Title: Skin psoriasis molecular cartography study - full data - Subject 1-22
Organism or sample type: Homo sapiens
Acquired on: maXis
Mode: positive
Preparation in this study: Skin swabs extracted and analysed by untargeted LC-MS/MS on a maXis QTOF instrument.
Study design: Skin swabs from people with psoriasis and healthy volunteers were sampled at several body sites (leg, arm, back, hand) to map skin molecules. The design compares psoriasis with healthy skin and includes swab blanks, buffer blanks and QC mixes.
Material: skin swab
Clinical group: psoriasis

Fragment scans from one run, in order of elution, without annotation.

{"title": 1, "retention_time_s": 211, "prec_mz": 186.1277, "msms": [[116.9921, 4], [121.0682, 6], [144.0738, 8], [145.1001, 9], [146.1005, 5], [152.9259, 6], [163.1151, 100], [164.1163, 18], [180.0142, 6], [180.1166, 5], [181.1265, 28], [181.9434, 6]]}

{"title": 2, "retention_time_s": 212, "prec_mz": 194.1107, "msms": [[115.0507, 100], [175.1475, 79], [185.1279, 80], [190.9878, 93]]}

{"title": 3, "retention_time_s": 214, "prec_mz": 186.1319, "msms": [[107.0526, 8], [121.0618, 6], [123.0830, 11], [127.1018, 7], [145.1066, 12], [146.1072, 6], [163.1158, 76], [164.1209, 25], [164.8592, 2], [169.0835, 8], [181.1257, 33], [181.9482, 7], [186.1304, 100]]}

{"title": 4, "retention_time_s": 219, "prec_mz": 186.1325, "msms": [[75.0293, 5], [78.0079, 5], [99.9651, 2], [103.0444, 4], [122.0698, 4], [127.0936, 3], [144.1011, 5], [145.1021, 18], [161.0925, 2], [161.9699, 4], [162.0932, 5], [163.1149, 100], [164.1193, 13], [177.0145, 6], [179.9815, 4], [181.1263, 33], [183.1249, 4], [186.1311, 35]]}

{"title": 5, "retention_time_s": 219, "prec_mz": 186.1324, "msms": [[99.0634, 13], [113.0637, 11], [116.9723, 5], [125.9838, 2], [127.0985, 10], [145.1039, 20], [163.1136, 100], [164.1169, 9], [169.0885, 10], [174.0775, 18], [181.1262, 69], [182.1274, 7], [183.1259, 4], [186.1305, 85]]}

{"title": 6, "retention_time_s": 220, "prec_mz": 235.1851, "msms": [[101.0576, 35], [107.0851, 21], [125.0372, 52], [173.0510, 22], [179.1047, 21], [217.0851, 13], [218.1022, 29], [235.1823, 100]]}

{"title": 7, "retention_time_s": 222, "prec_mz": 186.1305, "msms": [[85.0255, 5], [89.0435, 7], [93.0319, 4], [125.9846, 5], [145.1031, 9], [159.0025, 5], [163.1144, 100], [163.9466, 7], [164.1152, 8], [167.1458, 5], [177.0113, 3], [181.0124, 6], [181.1262, 42], [181.9494, 8], [182.1236, 12], [186.1322, 81]]}

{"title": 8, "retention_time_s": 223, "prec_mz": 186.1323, "msms": [[96.9926, 6], [117.0687, 5], [127.0951, 9], [143.9603, 4], [145.1021, 4], [163.1128, 100], [164.1192, 4], [169.0921, 5], [179.9794, 5], [181.1236, 10], [181.9399, 4], [182.1243, 7], [183.1332, 4], [186.1295, 62]]}

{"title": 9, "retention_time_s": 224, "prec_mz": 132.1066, "msms": [[86.0972, 100], [114.0842, 22]]}

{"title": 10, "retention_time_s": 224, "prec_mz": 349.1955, "msms": [[107.0534, 68], [123.0816, 100], [177.0872, 75], [185.1150, 70], [194.0881, 86], [206.0175, 19], [233.1741, 19], [234.0209, 91], [275.0667, 92], [278.1067, 79], [284.8305, 59], [299.0713, 48], [313.1659, 30], [331.1982, 59], [333.2629, 65]]}

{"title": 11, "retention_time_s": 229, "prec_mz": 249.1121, "msms": [[169.0872, 29], [174.0591, 21], [187.0089, 18], [207.0560, 26], [216.8267, 4], [232.1275, 16], [249.1133, 100]]}

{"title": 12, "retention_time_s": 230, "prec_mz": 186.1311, "msms": [[81.0693, 4], [95.0162, 12], [103.0566, 3], [113.0575, 6], [115.1122, 3], [127.0939, 15], [135.0835, 3], [140.9915, 3], [145.1040, 7], [146.9570, 5], [163.1134, 100], [164.1186, 15], [165.1231, 3], [168.0257, 4], [169.0851, 3], [181.1249, 43], [182.1266, 6], [184.0291, 4], [186.1293, 82]]}

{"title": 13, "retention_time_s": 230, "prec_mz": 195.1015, "msms": [[124.0433, 100], [125.0826, 50]]}

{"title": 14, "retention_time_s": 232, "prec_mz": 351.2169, "msms": [[161.0901, 66], [183.1054, 97], [189.0396, 35], [189.1268, 75], [252.9736, 69], [253.2847, 56], [283.0031, 78], [321.0679, 62], [333.0942, 84], [333.2052, 71], [335.1679, 56], [345.2267, 100], [349.1835, 75]]}

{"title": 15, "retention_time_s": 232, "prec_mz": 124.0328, "msms": [[95.9516, 39], [96.0866, 93], [97.0884, 22], [101.0345, 100]]}

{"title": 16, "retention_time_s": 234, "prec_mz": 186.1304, "msms": [[75.0249, 3], [93.0415, 3], [107.0500, 3], [113.9629, 3], [125.0765, 2], [127.0922, 11], [135.0885, 5], [145.1029, 5], [151.0706, 4], [162.0045, 3], [163.1143, 100], [164.1183, 13], [171.0982, 4], [181.1250, 55], [181.9512, 3], [183.1193, 2], [186.1284, 62]]}

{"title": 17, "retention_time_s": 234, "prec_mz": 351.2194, "msms": [[149.0975, 13], [169.0447, 17], [260.9600, 11], [271.9509, 8], [289.2449, 5], [290.9751, 15], [334.1986, 10], [347.2013, 14], [349.1957, 13], [351.2144, 100]]}

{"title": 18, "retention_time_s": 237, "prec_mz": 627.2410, "msms": [[155.0716, 28], [181.0486, 20], [191.0683, 60], [207.1052, 29], [209.0791, 100], [210.0825, 28], [263.0900, 34], [291.1656, 18], [297.1012, 30], [312.9586, 28], [325.1474, 26], [331.9534, 23], [355.9518, 20], [358.1413, 23], [404.1430, 34], [417.1622, 49], [515.0837, 17], [539.2975, 21], [542.0208, 17], [599.1933, 19], [624.0412, 48], [625.0488, 30]]}

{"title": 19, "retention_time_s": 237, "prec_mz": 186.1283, "msms": [[75.0259, 3], [93.0359, 3], [97.0326, 3], [107.0527, 11], [111.0475, 4], [125.0311, 3], [127.0938, 12], [128.0937, 4], [145.1035, 3], [146.1028, 3], [146.9615, 3], [149.0933, 3], [163.1149, 100], [164.1197, 11], [165.1137, 3], [168.0975, 3], [181.1246, 40], [182.1339, 4], [186.1308, 78]]}

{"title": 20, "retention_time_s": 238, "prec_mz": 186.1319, "msms": [[75.0241, 3], [103.0501, 2], [107.0531, 5], [121.0663, 4], [127.0527, 3], [127.0921, 5], [145.1053, 5], [146.1095, 8], [163.1137, 100], [164.1201, 4], [181.1260, 23], [182.1239, 3], [186.1305, 75]]}

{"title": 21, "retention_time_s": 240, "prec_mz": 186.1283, "msms": [[75.0235, 2], [100.0661, 2], [107.0529, 2], [127.0960, 9], [128.9455, 2], [145.1056, 11], [151.0707, 3], [163.1147, 100], [164.1158, 16], [165.1158, 2], [167.0613, 3], [181.1257, 33], [182.1245, 4], [186.1309, 68]]}

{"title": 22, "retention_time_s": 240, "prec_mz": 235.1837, "msms": [[140.9923, 15], [142.0910, 10], [198.0205, 21], [219.0513, 17], [235.1837, 100]]}

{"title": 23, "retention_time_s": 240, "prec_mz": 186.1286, "msms": [[79.0223, 5], [93.0387, 7], [104.0652, 2], [111.0513, 4], [117.0726, 3], [127.0007, 5], [127.0933, 13], [128.0914, 3], [130.0480, 3], [143.0485, 3], [145.1030, 12], [162.0983, 4], [163.0872, 3], [163.1135, 95], [163.1808, 4], [164.1152, 11], [164.9883, 3], [169.0808, 3], [177.1266, 4], [181.1235, 51], [182.1223, 6], [186.1307, 100]]}

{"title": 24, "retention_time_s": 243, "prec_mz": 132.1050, "msms": [[113.9600, 10], [132.1035, 100]]}

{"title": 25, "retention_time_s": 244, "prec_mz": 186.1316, "msms": [[79.0183, 3], [93.0396, 2], [97.0481, 3], [99.0617, 6], [102.0401, 2], [117.9781, 2], [121.0700, 4], [127.0929, 4], [135.0826, 2], [145.1031, 10], [151.0780, 2], [163.1151, 100], [164.1177, 12], [177.1366, 3], [181.1251, 50], [181.9501, 3], [182.1265, 5], [186.1297, 94]]}

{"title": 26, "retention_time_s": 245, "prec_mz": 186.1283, "msms": [[75.0300, 7], [77.0215, 4], [99.0624, 4], [101.0425, 3], [127.0896, 3], [143.9910, 3], [145.1055, 18], [150.0879, 4], [163.1142, 100], [163.8929, 2], [164.1171, 15], [167.0706, 5], [169.0491, 3], [181.1240, 18], [182.1301, 6], [186.1301, 86]]}

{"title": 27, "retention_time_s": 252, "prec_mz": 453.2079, "msms": [[136.0739, 56], [149.0933, 60], [209.0785, 66], [224.1325, 60], [225.1204, 61], [239.0694, 55], [253.0403, 56], [268.9653, 35], [276.1758, 54], [289.0310, 52], [309.1714, 59], [335.1838, 72], [336.1826, 49], [368.0874, 12], [389.0375, 39], [399.2615, 45], [411.0898, 35], [417.2737, 45], [433.2650, 72], [450.1407, 21], [451.1797, 51], [451.2786, 100]]}

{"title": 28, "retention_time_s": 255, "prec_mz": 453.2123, "msms": [[141.1438, 29], [151.0945, 10], [176.0809, 20], [183.1025, 23], [235.0995, 32], [250.1549, 9], [251.0928, 21], [302.7679, 8], [321.0137, 30], [321.1031, 15], [321.2067, 19], [336.1184, 13], [348.1593, 16], [358.0314, 18], [365.2007, 17], [366.1478, 26], [368.2108, 13], [370.0360, 6], [389.0388, 17], [437.4699, 12], [451.2657, 25], [453.2137, 100]]}

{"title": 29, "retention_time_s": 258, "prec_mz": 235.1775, "msms": [[176.0936, 18], [183.0159, 18], [230.0599, 13], [235.1787, 100]]}

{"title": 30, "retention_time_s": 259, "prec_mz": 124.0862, "msms": [[123.0789, 14], [124.0359, 100], [124.0840, 99]]}

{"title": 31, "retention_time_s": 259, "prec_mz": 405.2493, "msms": [[107.0832, 17], [142.0568, 12], [161.0536, 11], [173.0752, 17], [183.0904, 18], [189.1107, 36], [193.0507, 18], [217.1487, 30], [218.1441, 17], [225.0827, 16], [227.1263, 20], [235.0178, 12], [263.1453, 11], [291.1571, 16], [302.0969, 16], [333.3593, 10], [336.0985, 12], [386.2287, 15], [387.1832, 11], [387.2425, 100], [388.2428, 21], [389.2296, 14]]}

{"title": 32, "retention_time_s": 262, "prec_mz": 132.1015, "msms": [[122.0178, 19], [132.1024, 100]]}

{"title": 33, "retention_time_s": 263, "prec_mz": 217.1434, "msms": [[84.9598, 33], [171.1052, 38], [217.1412, 100]]}

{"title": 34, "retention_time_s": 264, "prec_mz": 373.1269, "msms": [[163.0728, 6], [181.9771, 6], [187.0726, 7], [193.0231, 14], [225.0490, 6], [236.0458, 9], [247.9209, 7], [253.0661, 8], [269.0897, 13], [282.0456, 5], [315.0999, 8], [327.0688, 7], [330.1013, 8], [337.2379, 6], [343.0805, 55], [344.0857, 26], [346.0825, 6], [357.1043, 7], [358.1022, 17], [359.1152, 5], [371.1667, 5], [373.1241, 100]]}

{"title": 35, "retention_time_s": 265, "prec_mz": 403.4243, "msms": [[165.1263, 4], [189.1111, 6], [192.0870, 5], [202.2151, 100], [203.2203, 11], [207.0764, 4], [211.0812, 3], [213.1164, 5], [255.1243, 4], [258.1597, 3], [289.1791, 4], [301.0145, 3], [357.0815, 4], [366.1468, 7], [371.2160, 3], [374.8216, 3], [401.1927, 5], [401.2528, 4], [403.4233, 16]]}

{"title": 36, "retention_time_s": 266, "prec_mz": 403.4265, "msms": [[175.0324, 11], [185.2137, 12], [202.2153, 100], [203.2143, 25], [211.1355, 21], [278.1310, 5], [285.0346, 16], [319.8415, 9], [369.1227, 13], [403.4237, 11]]}

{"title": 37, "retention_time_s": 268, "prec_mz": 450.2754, "msms": [[154.0979, 14], [162.0008, 15], [179.0660, 12], [189.1137, 32], [227.1261, 100], [228.1315, 12], [245.1406, 54], [250.9566, 9], [262.9839, 14], [273.1137, 9], [273.1532, 13], [300.0899, 15], [315.1409, 8], [321.0305, 12], [341.1918, 11], [359.2379, 10], [398.1564, 13], [415.2311, 70], [416.2447, 34], [418.9751, 8], [435.8253, 12], [448.2671, 10]]}

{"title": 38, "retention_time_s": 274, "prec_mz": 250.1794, "msms": [[106.0264, 16], [175.1430, 22], [191.0784, 19], [191.9973, 14], [221.0778, 5], [250.1766, 100]]}

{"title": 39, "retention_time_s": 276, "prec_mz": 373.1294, "msms": [[120.9731, 24], [176.0390, 16], [193.1190, 19], [216.9314, 21], [222.8783, 22], [247.1677, 9], [285.9573, 20], [296.9365, 13], [317.9944, 28], [327.0700, 21], [329.0901, 15], [331.0858, 12], [339.0956, 19], [340.0854, 17], [343.0930, 40], [351.9719, 20], [357.0941, 22], [358.1059, 51], [358.2466, 19], [359.1081, 15], [371.0624, 21], [373.1331, 100]]}

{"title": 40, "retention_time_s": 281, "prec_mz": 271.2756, "msms": [[183.1787, 10], [187.0081, 15], [213.9641, 12], [215.0899, 11], [230.0065, 6], [238.0593, 9], [240.2289, 100], [241.2326, 13], [246.9323, 17], [253.1829, 15], [254.2616, 9]]}

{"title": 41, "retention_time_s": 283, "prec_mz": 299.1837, "msms": [[95.0823, 12], [107.0537, 13], [107.1358, 3], [121.0956, 19], [135.1181, 15], [171.0978, 17], [173.0930, 12], [182.0764, 15], [213.0428, 14], [214.0816, 14], [221.1247, 12], [234.9405, 13], [239.0704, 15], [239.2314, 21], [240.2346, 57], [241.1266, 10], [257.2469, 22], [263.1346, 13], [283.0801, 11], [297.2364, 9], [299.1830, 100]]}

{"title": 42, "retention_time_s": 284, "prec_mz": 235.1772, "msms": [[86.0984, 100], [95.0880, 19], [101.0581, 32], [132.1345, 8], [173.0792, 18], [219.0439, 21], [235.1772, 97]]}

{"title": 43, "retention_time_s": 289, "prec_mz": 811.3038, "msms": [[409.1628, 100], [410.1650, 19], [411.1696, 3], [425.1361, 38], [426.1407, 9], [427.1445, 3]]}

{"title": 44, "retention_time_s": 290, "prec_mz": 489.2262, "msms": [[105.0692, 100], [106.0735, 10], [111.0467, 3], [119.0508, 4], [120.0506, 3], [129.0570, 4], [209.1310, 2], [247.0940, 2], [249.1117, 22], [250.1125, 4], [369.1680, 7], [370.1693, 3], [383.1453, 4], [489.2251, 21]]}

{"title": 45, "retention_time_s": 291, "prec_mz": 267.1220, "msms": [[91.0372, 5], [91.0523, 10], [93.0664, 20], [95.0822, 10], [103.0530, 9], [121.0640, 100], [127.0393, 7], [129.0611, 7], [137.1273, 5], [147.0635, 40], [166.0805, 8], [228.2283, 10], [239.2018, 7], [245.1094, 8], [267.1213, 38]]}

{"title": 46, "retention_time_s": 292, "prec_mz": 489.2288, "msms": [[101.0684, 4], [105.0708, 100], [106.0731, 4], [111.0441, 5], [129.0516, 4], [167.0830, 4], [180.0757, 4], [190.9807, 4], [227.1253, 4], [231.1051, 5], [233.1352, 5], [249.1070, 6], [267.1273, 4], [291.0410, 5], [293.1020, 5], [369.1664, 12], [387.1942, 5], [409.1643, 7], [410.1863, 4], [459.1274, 4], [465.1321, 7], [489.2252, 7]]}

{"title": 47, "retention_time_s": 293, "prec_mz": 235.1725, "msms": [[86.0977, 100], [150.9353, 86], [171.0992, 90], [175.1436, 60], [189.1243, 78], [193.0790, 79], [194.1519, 79], [210.9614, 79], [216.1065, 72], [217.0996, 76], [229.9980, 72], [230.9481, 67]]}

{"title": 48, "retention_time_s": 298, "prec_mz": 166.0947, "msms": [[102.9666, 21], [106.0215, 28], [124.0869, 40], [154.9978, 27], [166.0961, 100]]}

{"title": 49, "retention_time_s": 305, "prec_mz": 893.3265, "msms": [[149.1276, 9], [177.0550, 100], [178.0571, 9], [197.0274, 9], [240.1100, 6], [306.0487, 6], [315.1176, 8], [325.0991, 7], [325.1455, 6], [327.1468, 9], [334.1278, 10], [350.0989, 8], [355.1100, 8], [356.1197, 19], [382.0965, 7], [382.1508, 9], [396.1118, 8], [408.1556, 11], [419.1921, 8], [455.1915, 7], [493.2108, 6], [519.2100, 7]]}

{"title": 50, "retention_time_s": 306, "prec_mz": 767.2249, "msms": [[163.0764, 8], [225.1268, 11], [233.0815, 7], [285.9745, 8], [303.1612, 7], [316.8218, 7], [346.0500, 10], [365.0614, 28], [366.0685, 17], [367.1435, 7], [380.0885, 14], [384.2454, 8], [393.2410, 8], [395.1097, 100], [395.7708, 7], [396.1101, 15], [396.1687, 11], [410.1790, 9], [441.0830, 7], [483.0776, 9], [645.3588, 10], [767.2258, 8]]}

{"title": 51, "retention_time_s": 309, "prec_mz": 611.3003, "msms": [[137.0593, 5], [227.1239, 8], [228.1225, 8], [253.1361, 5], [304.9433, 4], [338.1753, 5], [345.0293, 4], [367.2507, 7], [384.2682, 7], [422.7943, 6], [423.1998, 17], [424.2276, 7], [437.2054, 4], [471.1173, 5], [476.8677, 5], [507.2169, 8], [579.3592, 5], [591.3306, 4], [592.2648, 4], [602.8214, 4], [609.3931, 9], [611.3076, 100]]}

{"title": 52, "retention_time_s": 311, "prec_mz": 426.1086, "msms": [[100.0463, 13], [129.0083, 8], [140.9958, 8], [157.9636, 11], [211.0690, 14], [260.9342, 8], [263.1841, 10], [268.1619, 19], [268.2660, 8], [271.0837, 11], [277.1646, 7], [287.0128, 10], [295.1852, 6], [324.9423, 11], [357.1562, 9], [361.0536, 7], [365.3970, 5], [385.1741, 11], [407.2818, 6], [420.6861, 6], [424.1419, 8], [426.1098, 100]]}

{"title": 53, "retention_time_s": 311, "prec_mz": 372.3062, "msms": [[99.0425, 16], [183.0480, 20], [211.0339, 11], [253.2170, 72], [254.2178, 39], [255.8684, 13], [259.1963, 15], [269.7252, 4], [270.8559, 16], [276.1241, 6], [299.1080, 21], [310.2327, 12], [311.1473, 14], [329.0878, 22], [343.0805, 31], [353.2104, 20], [354.9628, 11], [370.2222, 15], [370.2605, 20], [372.3097, 100]]}

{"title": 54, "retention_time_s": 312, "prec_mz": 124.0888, "msms": [[124.0361, 20], [124.0872, 100]]}

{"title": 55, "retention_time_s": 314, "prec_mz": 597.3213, "msms": [[178.0688, 8], [187.0750, 8], [213.0350, 3], [228.1272, 7], [245.1372, 4], [249.1111, 3], [268.2718, 5], [272.1623, 5], [377.0314, 6], [409.2210, 9], [415.2193, 5], [426.2995, 6], [437.2036, 6], [438.2048, 4], [515.2487, 6], [519.9445, 6], [595.1980, 4], [595.3316, 14], [597.3251, 100]]}

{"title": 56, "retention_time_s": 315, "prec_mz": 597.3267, "msms": [[177.0941, 16], [217.1358, 12], [227.1315, 16], [235.1989, 7], [249.1151, 13], [265.9073, 13], [267.3325, 4], [268.2693, 8], [293.7807, 4], [335.1879, 9], [344.1528, 14], [355.2253, 10], [371.1100, 11], [390.0792, 11], [409.2134, 15], [410.2260, 12], [437.2164, 30], [471.0923, 12], [561.1368, 9], [582.3245, 9], [595.3378, 31], [597.3270, 100]]}

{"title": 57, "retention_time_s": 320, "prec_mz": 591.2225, "msms": [[125.0249, 16], [175.0767, 25], [185.0742, 16], [189.0882, 31], [203.1064, 25], [205.0465, 31], [206.0543, 23], [207.0655, 16], [227.1275, 15], [247.0634, 100], [248.0572, 14], [283.1774, 17], [327.1541, 29], [335.2296, 16], [349.1840, 17], [366.1282, 16], [409.1591, 21], [546.2699, 14], [556.3121, 17], [589.2850, 16], [589.3629, 21], [591.2141, 30]]}

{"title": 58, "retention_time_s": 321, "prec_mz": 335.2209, "msms": [[110.8533, 4], [221.1082, 11], [221.1529, 10], [226.1031, 5], [230.1338, 13], [234.9277, 6], [294.2487, 6], [313.2172, 11], [322.1710, 7], [335.2234, 100]]}

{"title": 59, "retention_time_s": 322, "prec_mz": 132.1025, "msms": [[86.0946, 23], [132.1022, 100]]}

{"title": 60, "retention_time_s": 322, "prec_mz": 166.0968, "msms": [[84.9600, 24], [143.9971, 26], [149.1084, 13], [162.0126, 9], [166.0994, 100]]}
